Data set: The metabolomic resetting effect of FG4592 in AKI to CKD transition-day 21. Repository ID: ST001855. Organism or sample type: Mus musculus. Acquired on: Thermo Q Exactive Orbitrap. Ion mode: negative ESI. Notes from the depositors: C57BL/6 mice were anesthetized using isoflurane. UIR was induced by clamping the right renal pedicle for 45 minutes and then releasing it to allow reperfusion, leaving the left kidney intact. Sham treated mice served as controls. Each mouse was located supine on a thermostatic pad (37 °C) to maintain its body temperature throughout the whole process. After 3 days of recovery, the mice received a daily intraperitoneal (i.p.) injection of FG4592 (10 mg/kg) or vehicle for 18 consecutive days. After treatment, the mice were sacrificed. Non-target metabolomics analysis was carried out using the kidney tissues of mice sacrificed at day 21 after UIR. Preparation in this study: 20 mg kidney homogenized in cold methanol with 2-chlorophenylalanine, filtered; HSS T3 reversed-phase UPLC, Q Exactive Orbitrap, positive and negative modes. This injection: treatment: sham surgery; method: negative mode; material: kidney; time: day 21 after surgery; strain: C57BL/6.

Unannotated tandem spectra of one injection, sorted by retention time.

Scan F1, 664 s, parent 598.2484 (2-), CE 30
strong (>30%): 85.0281 113.0231 540.2054
medium (5-30%): 95.0125 97.0646 99.0074 101.0230 143.0343 431.1656 431.6667 444.1751 470.2074 470.7104 540.7079 541.2070 589.2443 589.7462 593.2313 598.2498 699.3096 700.3146 701.2906 755.2807 779.3674 780.3749 833.3325 861.3613 862.3681 863.3503 907.3669 941.4298 942.4232 959.4307 960.4368 977.4467 978.4453

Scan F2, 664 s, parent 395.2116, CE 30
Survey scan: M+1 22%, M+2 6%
strong (>30%): 395.2103
medium (5-30%): 94.9788
weak (<5%): 53.0012 61.9866 62.0131 81.9692 124.0054 224.8522 267.0903

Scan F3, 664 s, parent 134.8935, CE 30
strong (>30%): 134.8935
medium (5-30%): 92.0240
weak (<5%): 99.9244 107.0349

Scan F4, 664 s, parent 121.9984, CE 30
strong (>30%): 94.0284
medium (5-30%): 61.9870 65.9968 94.9791 95.0124 121.9988
weak (<5%): 66.0332 95.0240 95.0314

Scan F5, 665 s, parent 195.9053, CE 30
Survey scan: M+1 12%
strong (>30%): 176.8946 195.9054
medium (5-30%): 116.9269 160.8414 177.8934
weak (<5%): 75.0071 178.8916

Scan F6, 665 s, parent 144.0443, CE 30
strong (>30%): 99.9244 115.9195 144.0446
medium (5-30%): 83.0487 100.0755 100.9246 101.0592 101.9229 102.0546
weak (<5%): 57.0330 59.0123 74.0231 81.0329 85.0280 99.0436 100.0393 101.9287 127.0389

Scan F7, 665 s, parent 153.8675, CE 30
strong (>30%): 153.8677
medium (5-30%): 82.0280 109.0280 110.0596 111.0190 120.8956 123.0435 124.0392 126.0186
weak (<5%): 84.0430 84.9894 96.0073 98.0226 109.0392 112.0388 121.8956 125.0341 125.0455 129.9989 136.0390

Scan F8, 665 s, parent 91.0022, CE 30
strong (>30%): 50.9880 53.0819 55.0794

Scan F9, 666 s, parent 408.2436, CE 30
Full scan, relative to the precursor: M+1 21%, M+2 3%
strong (>30%): 408.2440
weak (<5%): 350.2027

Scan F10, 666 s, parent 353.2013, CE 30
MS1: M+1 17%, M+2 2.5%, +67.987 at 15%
strong (>30%): 353.2012
medium (5-30%): 94.9794
weak (<5%): 61.9867 78.9653 116.9268 119.9083 127.0748 155.0699 178.8505 290.3456 308.9949 314.8106

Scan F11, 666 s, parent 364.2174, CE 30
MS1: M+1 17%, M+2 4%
strong (>30%): 364.2177
weak (<5%): 54.0642 61.9869 64.9249 79.9556

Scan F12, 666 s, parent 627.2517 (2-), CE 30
strong (>30%): 931.3536 1195.4872 1196.4863
medium (5-30%): 113.0231 141.0914 263.1288 755.2834 833.3326 834.3363 932.3492 1009.3841 1010.4060 1197.4940
weak (<5%): 92.4728 95.9285 113.0156 163.7989 168.5234 221.1684 416.1614 522.4476 593.2254 705.9197 1228.1439
